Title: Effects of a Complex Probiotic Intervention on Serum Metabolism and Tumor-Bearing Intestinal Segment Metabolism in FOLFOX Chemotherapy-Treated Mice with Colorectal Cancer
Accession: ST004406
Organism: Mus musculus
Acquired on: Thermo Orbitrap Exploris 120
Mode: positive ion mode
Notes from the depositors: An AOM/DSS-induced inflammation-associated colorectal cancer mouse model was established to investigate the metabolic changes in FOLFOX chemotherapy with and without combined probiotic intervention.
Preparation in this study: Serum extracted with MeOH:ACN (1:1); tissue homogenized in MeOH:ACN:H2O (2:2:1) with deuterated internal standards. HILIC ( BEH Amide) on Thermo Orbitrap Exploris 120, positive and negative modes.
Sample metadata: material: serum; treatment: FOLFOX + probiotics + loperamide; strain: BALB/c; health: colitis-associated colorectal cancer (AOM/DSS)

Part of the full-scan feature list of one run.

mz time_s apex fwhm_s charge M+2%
321.242 24 2.0e6 3 - -
165.091 24 1.9e6 3 - -
283.206 24 1.7e6 2 - -
88.076 24 1.5e6 11 - -
172.063 24 1.4e6 2 - -
345.243 24 1.3e6 3 - -
108.056 24 1.3e6 9 - -
220.108 24 9.6e5 4 - -
114.091 24 9.2e5 3 - -
146.060 24 8.3e5 3 - -
172.087 24 7.8e5 5 - -
159.092 24 5.4e5 4 - -
122.071 24 5.0e5 11 - -
268.212 24 4.5e5 3 - -
147.102 24 3.1e5 3 - -
628.499 24 2.4e5 3 - -
221.092 25 2.2e6 3 - -
740.523 25 1.9e6 5 - -
277.216 25 1.3e6 2 - -
295.226 25 1.3e6 2 - -
231.120 25 1.3e6 2 - -
329.247 25 1.1e6 3 - -
219.076 25 1.1e6 3 - -
768.553 25 9.1e5 5 - -
292.227 25 3.7e5 3 - -
253.164 25 2.9e6 2 - -
359.219 25 1.7e6 2 - -
279.232 25 1.0e6 7 - -
165.112 25 9.7e5 3 - -
90.055 25 8.0e5 3 - -
174.149 25 5.3e5 3 - -
116.071 25 4.2e5 8 - -
87.055 25 2.5e5 7 - -
792.552 26 1.9e6 3 - -
882.574 26 1.7e6 2 - -
783.639 26 1.7e6 5 - -
100.076 26 1.4e6 3 - -
382.295 26 1.1e6 2 - -
233.092 26 5.0e5 8 - -
207.076 26 4.0e5 7 - -
329.139 26 3.4e5 7 - -
722.554 27 3.4e6 2 - -
102.128 27 2.7e6 13 - -
738.531 27 2.2e6 4 - -
240.180 27 2.2e6 3 - -
990.703 27 1.9e6 2 1 -
520.508 27 1.5e6 2 - -
212.149 27 9.4e5 3 - -
170.071 27 6.7e5 7 - -
745.627 27 6.6e5 3 - -
675.543 27 5.9e5 7 1 -
77.951 27 3.5e5 5 - -
89.738 27 3.2e5 5 - -
145.076 27 2.7e5 6 - -
785.653 27 3.1e6 7 1 -
78.175 27 3.0e6 6 - -
218.092 27 2.5e6 7 1 -
809.651 27 2.4e6 7 - -
702.564 27 2.3e6 7 - -
92.734 27 2.1e6 3 - -
253.143 27 2.1e6 3 - -
757.623 27 1.3e6 7 - -
581.239 27 1.3e6 5 1 -
78.287 27 1.2e6 7 - -
256.175 27 1.1e6 3 - -
426.358 27 8.8e5 7 - -
173.078 27 6.8e5 4 - -
133.086 27 6.4e5 5 - -
610.184 27 4.3e5 11 1 -
193.122 27 4.3e5 3 - -
428.373 27 3.2e5 7 - -
756.595 27 3.0e5 5 - -
262.237 28 3.4e6 3 - -
450.379 28 2.8e6 2 - -
689.559 28 2.8e6 7 1 9
90.179 28 1.7e6 4 - -
799.670 28 1.4e6 7 - -
717.591 28 8.4e5 7 1 -
727.575 28 6.4e5 7 - -
118.086 28 6.4e5 5 - -
90.410 28 6.2e5 7 - -
305.157 28 5.2e5 3 - -
394.258 28 3.8e5 3 - -
81.290 28 3.7e5 7 - -
90.521 28 3.3e5 5 - -
78.398 28 1.9e5 3 - -
398.290 29 1.2e6 3 - -
298.274 29 9.4e5 3 - -
280.263 29 9.0e5 3 - -
370.259 29 8.1e5 3 - -
337.236 29 6.0e5 6 - -
726.559 29 3.2e5 3 - -
827.568 29 3.1e5 5 - -
101.071 29 2.5e5 12 - -
424.342 29 2.4e5 5 - -
365.157 29 8.7e5 3 - -
335.221 29 7.5e5 4 - -
349.183 29 7.0e5 3 - -
372.259 29 6.6e5 3 - -
839.528 29 5.8e5 3 1 -
855.500 29 3.7e5 5 - -
759.626 29 3.7e5 6 - -
822.536 29 3.3e5 3 - -
135.044 29 3.2e5 5 - -
149.071 29 2.8e5 7 - -
371.227 30 2.2e6 3 - -
365.232 30 1.4e6 3 - -
125.071 30 1.2e6 9 - -
409.183 30 1.0e6 3 - -
790.536 30 8.1e5 3 - -
393.209 30 7.0e5 3 - -
245.059 30 4.7e5 3 - -
864.586 30 4.4e5 3 - -
787.701 30 4.3e5 5 - -
130.086 30 3.4e5 3 - -
181.028 30 3.3e5 6 - -
165.051 30 2.5e5 5 - -
84.397 31 3.1e6 5 - -
111.055 31 1.2e6 7 - -
716.565 31 1.2e6 3 - -
786.505 31 1.1e6 7 - -
728.560 31 1.0e6 5 - -
140.002 31 6.3e5 7 - -
415.254 31 6.3e5 3 - -
177.066 31 6.2e5 3 - -
416.285 31 5.8e5 5 - -
748.581 31 3.0e5 5 - -
84.733 31 2.9e5 5 - -
902.698 31 3.4e6 2 1 -
872.651 31 3.0e6 3 1 -
900.683 31 1.9e6 2 - -
904.715 31 1.6e6 2 - -
453.209 31 1.4e6 3 - -
744.553 31 1.3e6 3 1 -
86.060 31 1.1e6 3 - -
742.537 31 9.2e5 3 - -
736.575 31 7.6e5 7 - -
764.520 31 5.3e5 4 - -
460.311 31 5.3e5 3 - -
720.590 31 3.5e5 6 - -
92.957 32 3.3e6 2 - -
894.692 32 2.4e6 2 1 -
90.957 32 1.8e6 2 - -
893.682 32 1.1e6 2 - -
774.542 33 2.1e6 3 - -
767.615 33 1.2e6 3 - -
87.842 33 1.0e6 3 - -
91.176 33 2.3e6 2 - -
870.539 33 1.9e6 3 - -
842.661 33 1.5e6 3 - -
91.288 33 1.2e6 3 - -
208.653 33 1.2e6 3 - -
202.652 33 9.8e5 3 - -
89.955 34 3.1e6 3 - -
90.177 34 3.0e6 3 - -
564.358 34 2.0e6 7 - -
201.645 34 1.3e6 3 - -
750.542 35 2.8e6 7 - -
724.526 35 2.8e6 6 1 -
84.620 35 2.6e6 4 - -
90.402 35 2.0e6 3 - -
774.639 35 1.9e6 5 1 -
87.735 35 1.7e6 3 - -
87.623 35 3.0e6 3 - -
828.611 36 2.1e6 6 1 -
795.569 36 1.4e6 5 - -
768.551 37 2.7e6 5 - -
85.843 37 2.4e6 4 - -
754.572 37 1.8e6 14 - -
84.062 37 1.3e6 4 - -
196.652 37 1.0e6 4 - -
190.148 37 9.7e5 3 - -
193.098 37 9.2e5 4 - -
751.546 37 9.1e5 9 - -
193.227 37 5.1e5 4 - -
769.553 37 3.0e6 5 2 -
726.538 37 2.0e6 3 - -
86.728 37 1.8e6 3 - -
189.645 37 1.8e6 4 - -
189.767 37 1.6e6 3 - -
784.077 37 1.5e6 3 - -
766.535 37 1.4e6 6 - -
785.082 37 1.3e6 4 - -
85.955 37 1.1e6 4 - -
81.395 37 1.0e6 3 - -
189.639 37 9.2e5 4 - -
190.019 37 9.0e5 3 - -
86.840 37 8.6e5 3 - -
88.503 37 8.4e5 3 - -
82.729 37 7.3e5 3 - -
82.957 37 7.0e5 3 - -
189.894 37 6.5e5 3 - -
81.731 38 3.2e6 4 - -
730.575 38 2.7e6 7 - -
764.524 38 2.2e6 5 - -
740.517 38 2.0e6 3 - -
728.561 38 1.6e6 8 - -
700.526 38 1.6e6 5 - -
759.122 38 1.3e6 5 - -
778.539 38 1.2e6 7 - -
608.386 38 1.0e6 5 - -
652.408 38 9.2e5 4 - -
302.305 38 5.5e5 3 - -
74.060 38 5.4e5 3 - -
720.554 39 2.9e6 5 - -
718.575 39 1.7e6 10 - -
168.065 39 3.7e5 9 - -
716.523 39 2.2e6 5 - -
750.602 39 1.9e6 5 1 -
428.777 39 7.3e5 3 - -
800.576 39 6.5e5 7 - -
399.263 39 6.2e5 3 - -
388.254 39 6.2e5 23 - -
270.315 39 4.9e5 4 - -
309.109 40 1.5e6 7 - -
774.563 40 1.5e6 12 1 -
702.540 40 1.3e6 7 - -
266.186 40 8.3e5 9 - -
90.091 40 7.7e5 41 - -
824.616 40 5.8e5 5 - -
342.336 40 5.6e5 5 - -
412.778 40 4.3e5 3 - -
366.336 40 3.1e5 5 - -
327.201 40 3.0e5 5 - -
208.154 40 2.4e5 4 - -
718.537 41 2.1e6 5 1 -
826.597 41 1.8e6 5 1 -
822.605 41 1.4e6 5 - -
150.058 41 1.4e6 5 - -
573.554 41 4.4e5 3 - -
729.594 41 3.6e5 10 - -
159.008 41 2.8e5 3 - -
86.060 41 2.1e6 17 - -
866.625 41 1.3e6 5 1 -
836.548 41 7.3e5 4 1 -
701.560 41 6.3e5 7 - -
258.279 41 5.8e5 3 - -
242.284 41 5.1e5 4 - -
779.582 41 4.8e5 5 - -
838.557 41 4.5e5 5 - -
729.558 41 4.2e5 5 - -
870.652 41 4.0e5 6 - -
817.650 41 3.8e5 5 - -
172.087 41 3.8e5 33 - -
852.609 41 3.7e5 5 - -
854.623 41 3.5e5 5 - -
331.190 41 3.2e5 3 - -
1175.364 41 2.4e5 3 - -
781.593 41 2.3e5 7 - -
727.547 41 2.2e5 3 - -
421.259 41 2.2e5 8 - -
802.592 42 2.5e6 7 1 -
274.274 42 1.4e6 6 - -
846.533 42 4.0e5 11 - -
864.572 42 2.6e5 3 - -
113.071 42 2.6e5 6 - -
279.083 42 2.5e5 3 - -
92.037 42 2.4e5 41 - -
918.610 42 2.2e5 3 - -
660.512 42 2.0e5 4 - -
842.624 43 9.3e5 6 1 16
793.554 43 5.9e5 7 - -
99.055 43 4.3e5 41 - -
318.300 43 4.2e5 9 - -
429.373 43 4.0e5 24 - -
774.637 43 2.7e5 7 - -
157.076 43 2.6e5 12 - -
153.066 43 2.2e5 8 - -
252.159 43 2.1e5 5 - -
205.118 43 1.6e5 4 - -
279.093 43 1.4e5 34 - -
804.607 43 1.2e6 7 - -
902.576 43 6.6e5 31 - -
158.060 43 5.4e5 29 - -
786.675 43 5.3e5 6 - -
99.092 43 5.2e5 14 - -
524.371 43 4.3e5 30 - -
712.453 43 3.8e5 7 - -
821.531 43 3.8e5 19 - -
689.557 43 3.6e5 9 - -
170.071 43 3.5e5 31 - -
146.060 43 3.3e5 28 - -
244.263 43 3.3e5 4 - -
627.534 43 3.1e5 33 1 -
772.523 43 2.9e5 5 - -
614.484 43 2.9e5 41 - -
568.340 43 2.3e5 15 - -
500.304 43 2.2e5 9 - -
796.077 43 2.2e5 7 - -
163.042 43 2.2e5 3 - -
401.262 43 1.9e5 8 - -
777.621 43 1.6e5 6 - -
557.286 43 1.5e5 8 - -
829.681 43 1.5e5 24 - -
714.467 43 1.5e5 7 - -
173.071 44 1.8e6 25 1 -
108.056 44 1.8e6 29 - -
175.086 44 8.0e5 35 - -
167.081 44 5.1e5 23 - -
177.066 44 5.1e5 24 - -
272.185 44 4.2e5 9 - -
81.045 44 3.4e5 32 - -
198.185 44 3.2e5 5 - -
443.272 44 2.7e5 7 - -
124.087 44 2.5e5 31 - -
100.112 44 1.9e5 27 - -
306.124 44 1.9e5 27 - -
288.253 44 1.8e5 9 - -
207.076 44 1.7e5 16 - -
189.066 44 1.7e5 27 - -
126.055 44 1.6e5 29 - -
706.593 44 1.5e5 29 - -
125.071 44 1.9e6 38 - -
226.180 44 1.7e6 5 1 -
244.191 44 1.7e6 4 - -
218.092 44 1.6e6 27 - -
829.556 44 7.6e5 18 - -
845.529 44 7.5e5 19 - -
848.557 44 7.4e5 21 1 31
856.583 44 6.7e5 19 1 33
872.557 44 5.9e5 21 - -
171.092 44 4.5e5 21 - -
130.086 44 4.5e5 9 - -
167.093 44 4.0e5 5 - -
325.104 44 3.8e5 4 - -
180.175 44 3.7e5 5 - -
266.172 44 3.3e5 3 - -
140.082 44 3.3e5 5 - -
246.134 44 3.0e5 8 - -
794.606 44 2.9e5 7 - -
423.275 44 2.5e5 9 - -
135.044 44 2.3e5 27 - -
808.076 44 2.1e5 7 - -
854.560 44 2.0e5 11 - -
482.404 44 2.0e5 57 - -
801.547 44 2.0e5 5 - -
782.058 44 1.9e5 10 - -
154.053 44 1.7e5 3 - -
818.593 44 1.6e5 4 - -
452.394 44 1.4e5 27 - -
803.054 44 1.4e5 4 - -
162.076 44 1.3e5 21 - -
512.415 44 1.2e5 30 - -
162.055 44 1.1e5 8 - -
169.076 45 1.8e6 31 - -
279.159 45 4.9e5 63 - -
610.184 45 4.3e5 60 - -
137.071 45 3.8e5 19 - -
770.481 45 3.2e5 15 - -
251.077 45 3.2e5 3 - -
137.046 45 2.7e5 3 - -
475.282 45 1.8e5 13 - -
713.458 45 1.7e5 5 - -
767.541 46 5.8e5 11 - -
511.303 46 4.3e5 15 - -
491.277 46 3.7e5 17 - -
246.097 46 3.2e5 5 - -
191.081 46 3.1e5 33 - -
97.076 46 2.6e5 41 - -
881.504 46 2.5e5 15 1 -
465.286 46 2.5e5 9 - -
445.288 46 2.1e5 9 - -
658.510 46 1.9e5 45 - -
337.273 46 1.6e5 17 - -
566.513 46 1.3e5 25 - -
122.071 47 6.9e5 31 - -
245.095 47 3.8e5 4 - -
181.097 47 3.6e5 5 - -
199.180 47 2.0e5 36 - -
295.165 47 1.8e5 5 - -
291.080 47 1.5e5 5 - -
144.102 47 1.5e5 13 - -
89.071 47 1.3e5 25 - -
137.107 47 1.3e5 25 - -
893.561 47 1.3e5 19 - -
205.086 47 1.2e5 29 - -
143.034 47 1.2e5 5 - -
409.306 47 1.1e5 14 - -
221.092 47 2.2e5 17 - -
282.119 47 2.1e5 5 - -
85.076 47 2.1e5 25 - -
147.055 47 1.8e5 30 - -
487.298 47 1.3e5 11 - -
139.050 48 7.5e5 4 - -
171.149 48 7.3e5 41 - -
209.074 48 3.7e5 5 - -
118.086 48 2.4e5 29 - -
211.119 48 2.1e5 5 - -
411.322 48 2.0e5 14 - -
515.277 48 1.2e5 7 - -
840.573 48 1.1e5 9 - -
127.087 48 1.1e5 21 - -
821.645 48 1.0e5 9 - -
186.221 48 9.9e5 64 - -
192.048 48 6.3e5 5 - -
372.274 48 3.6e5 6 - -
319.227 48 2.8e5 7 - -
447.310 48 2.4e5 4 - -
430.391 48 2.3e5 3 - -
242.175 48 1.9e5 7 - -
